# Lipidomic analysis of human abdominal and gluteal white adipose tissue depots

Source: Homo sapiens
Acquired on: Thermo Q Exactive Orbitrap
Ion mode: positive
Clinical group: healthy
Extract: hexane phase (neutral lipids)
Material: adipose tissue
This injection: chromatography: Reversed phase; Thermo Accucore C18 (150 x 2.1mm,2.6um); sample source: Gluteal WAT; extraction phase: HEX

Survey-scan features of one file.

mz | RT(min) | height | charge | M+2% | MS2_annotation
822.6915 | 20.71 | 3.2e6 | - | - |
895.7163 | 20.71 | 3.1e6 | - | - |
876.7216 | 20.71 | 2.5e6 | - | - |
822.6522 | 20.71 | 1.7e6 | - | - |
822.7564 | 20.75 | 7.7e8 | 1 | 18 | TG 48:1, C51H96O6 [M+NH4]+
879.7415 | 20.75 | 2.4e7 | 1 | 23 | C55H100O6 [M+Na]+
827.7110 | 20.75 | 8.2e6 | 1 | 21 | C51H96O6 [M+Na]+
848.6870 | 20.84 | 7.3e6 | 1 | 18 |
869.7024 | 20.84 | 1.8e6 | 1 | - |
853.7272 | 20.88 | 1.9e7 | 1 | 20 | C53H98O6 [M+Na]+
848.7062 | 20.88 | 4.7e6 | - | - |
551.5048 | 20.88 | 4.5e6 | 1 | - |
900.7279 | 20.88 | 2.2e6 | - | - |
888.8024 | 20.92 | 3.8e8 | 1 | - | TG 53:3, C56H102O6 [M+NH4]+
796.7405 | 20.92 | 2.9e8 | 1 | 16 | TG 46:0, C49H94O6 [M+NH4]+
952.8330 | 20.92 | 6.6e7 | 1 | 26 | TG 58:6, C61H106O6 [M+NH4]+
801.6954 | 20.92 | 7.2e6 | 1 | 14 | C49H94NaO6+
523.4732 | 20.92 | 5.9e6 | 1 | 11 | C33H64O5 [M+H-H2O]+
912.8014 | 20.92 | 5.3e6 | 1 | - | TG 55:5, C58H102O6 [M+NH4]+
892.8164 | 20.92 | 3.4e6 | - | - |
905.7575 | 20.97 | 9.8e6 | - | - |
886.7862 | 20.97 | 8.7e6 | 1 | - | TG 53:4, C56H100O6 [M+NH4]+
834.7552 | 20.97 | 6.9e6 | 1 | - | TG 49:2, C52H96O6 [M+NH4]+
938.8161 | 20.97 | 3.1e6 | 1 | - | TG 57:6, C60H104O6 [M+NH4]+
888.8748 | 20.97 | 1.7e6 | 1 | - |
856.7761 | 20.97 | 1.7e6 | - | - |
914.8174 | 21.01 | 6.9e7 | 1 | 19 | TG 55:4, C58H104O6 [M+NH4]+
950.8176 | 21.01 | 3.4e7 | 1 | - |
806.7608 | 21.01 | 2.7e6 | 1 | - | C51H96O5 [M+NH4]+
862.7875 | 21.06 | 9.3e8 | 1 | 19 | TG 51:2, C54H100O6 [M+NH4]+
926.8178 | 21.06 | 2.7e8 | 1 | - | TG 56:5, C59H104O6 [M+NH4]+
931.7731 | 21.06 | 7.9e6 | 1 | 20 | C59H104O6 [M+Na]+
930.8346 | 21.06 | 2.7e6 | - | - |
867.7422 | 21.10 | 2.7e7 | 1 | 19 |
978.8488 | 21.10 | 7.8e6 | 1 | 24 | TG 60:7, C63H108O6 [M+NH4]+
862.7007 | 21.10 | 6.6e6 | 1 | - |
563.5045 | 21.10 | 4.1e6 | 1 | - | C36H68O5 [M+H-H2O]+
862.8570 | 21.10 | 3.6e6 | 1 | - |
883.7165 | 21.10 | 2.7e6 | 1 | 24 | C54H100KO6+
832.7776 | 21.10 | 2.5e6 | 1 | - | C53H98O5 [M+NH4]+
